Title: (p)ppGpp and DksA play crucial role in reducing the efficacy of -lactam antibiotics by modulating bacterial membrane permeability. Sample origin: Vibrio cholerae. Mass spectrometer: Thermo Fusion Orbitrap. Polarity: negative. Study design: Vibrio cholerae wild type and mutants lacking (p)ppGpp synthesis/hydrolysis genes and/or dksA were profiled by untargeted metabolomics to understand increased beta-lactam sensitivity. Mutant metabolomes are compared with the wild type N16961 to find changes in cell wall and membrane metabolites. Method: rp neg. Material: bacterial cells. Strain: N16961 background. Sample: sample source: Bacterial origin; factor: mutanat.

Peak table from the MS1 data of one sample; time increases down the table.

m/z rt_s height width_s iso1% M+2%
401.9257 740 2.3e4 57 - -
323.9095 740 1.7e4 53 - -
114.9897 740 1.2e4 25 - -
547.8573 740 9.5e3 43 - -
485.8872 740 8.6e3 37 - -
339.8834 740 5.7e3 44 - -
172.9579 740 5.3e3 39 - -
594.8433 740 4.5e3 18 - -
150.9467 740 4.4e3 57 - -
222.9492 740 3.9e3 9 - -
646.8570 740 3.3e3 21 - -
452.9230 742 2.7e4 50 - -
244.9717 742 8.7e3 34 - -
537.9007 742 8.5e3 50 - -
142.9961 742 4.6e3 21 - -
566.9036 742 4.5e3 30 - -
118.9306 742 4.3e3 25 - -
475.8585 742 4.1e3 21 - -
418.9161 744 7.8e3 34 - -
181.9766 744 6.5e3 37 - -
526.8559 744 5.9e3 28 - -
166.9941 744 5.6e3 35 - -
214.9534 744 5.5e3 64 - -
126.9791 744 5.0e3 39 - -
621.8623 744 5.0e3 37 - -
554.8906 744 4.5e3 11 - -
143.1076 744 4.1e3 34 - -
469.9131 746 1.5e4 48 - -
468.8970 746 1.2e4 39 - -
430.9285 746 9.6e3 35 - -
367.9067 746 5.6e3 28 - -
330.9209 746 5.2e3 34 - -
363.9422 746 4.6e3 23 - -
110.9850 746 4.4e3 11 - -
420.8998 746 3.9e3 23 - -
101.0242 747 2.9e4 32 - -
391.8969 747 1.1e4 50 - -
201.9324 747 6.7e3 32 - -
527.8719 747 5.9e3 39 - -
455.8638 747 4.7e3 12 - -
218.9635 747 4.2e3 14 - -
102.9886 747 3.0e3 11 - -
204.9568 749 1.2e4 44 - -
510.8815 749 1.0e4 48 - -
605.8884 749 6.2e3 53 - -
656.8855 749 5.3e3 39 - -
385.9391 749 4.6e3 18 - -
90.7736 749 4.1e3 28 - -
408.8872 749 3.7e3 30 - -
146.0457 749 3.1e3 11 - -
233.8612 749 2.7e3 11 - -
129.0556 751 2.0e4 67 - -
280.9383 751 1.2e4 44 - -
604.8721 751 7.6e3 37 - -
553.8745 751 6.6e3 37 - -
136.9835 751 3.6e3 28 - -
327.8594 751 3.4e3 28 - -
315.8776 751 2.9e3 11 - -
90.9929 753 1.8e4 21 - -
184.9503 753 7.9e3 37 - -
202.9609 753 6.6e3 41 - -
146.9438 753 4.3e3 41 - -
222.9503 753 3.9e3 37 - -
91.2343 753 3.8e3 21 - -
622.1199 753 3.2e3 14 - -
350.9285 754 9.9e3 78 - -
320.9534 754 7.4e3 41 - -
133.0140 754 3.6e3 18 - -
386.8607 754 3.1e3 14 - -
136.8630 756 1.6e4 12 - -
177.9569 756 1.3e4 44 - -
111.0086 756 4.4e3 23 - -
617.2235 756 3.8e3 16 - -
152.9253 758 4.4e3 39 - -
155.0712 758 4.1e3 19 - -
315.9337 758 3.9e3 25 - -
177.0404 758 3.9e3 68 - -
173.5506 760 6.1e3 34 - -
159.9818 760 3.2e3 28 - -
232.9446 760 2.8e3 9 - -
112.9996 762 1.0e4 7 - -
283.2645 762 3.5e3 12 - -
270.9710 763 1.7e4 39 - -
91.0145 763 1.4e4 9 - -
219.9516 763 5.5e3 37 - -
135.0310 763 4.9e3 92 - -
145.9496 763 3.5e3 27 - -
146.9876 763 3.4e3 25 - -
90.9933 765 1.3e4 18 - -
242.9760 765 1.1e4 43 - -
164.9984 765 6.1e3 57 - -
136.8619 765 5.9e3 84 - -
340.8997 765 4.8e3 57 - -
221.9029 765 4.2e3 12 - -
112.0038 765 2.9e3 18 - -
191.9316 767 3.4e3 37 - -
244.9856 767 3.1e3 23 - -
215.0098 769 2.8e3 14 - -
297.9008 770 2.9e3 16 - -
192.9934 772 3.0e4 46 - -
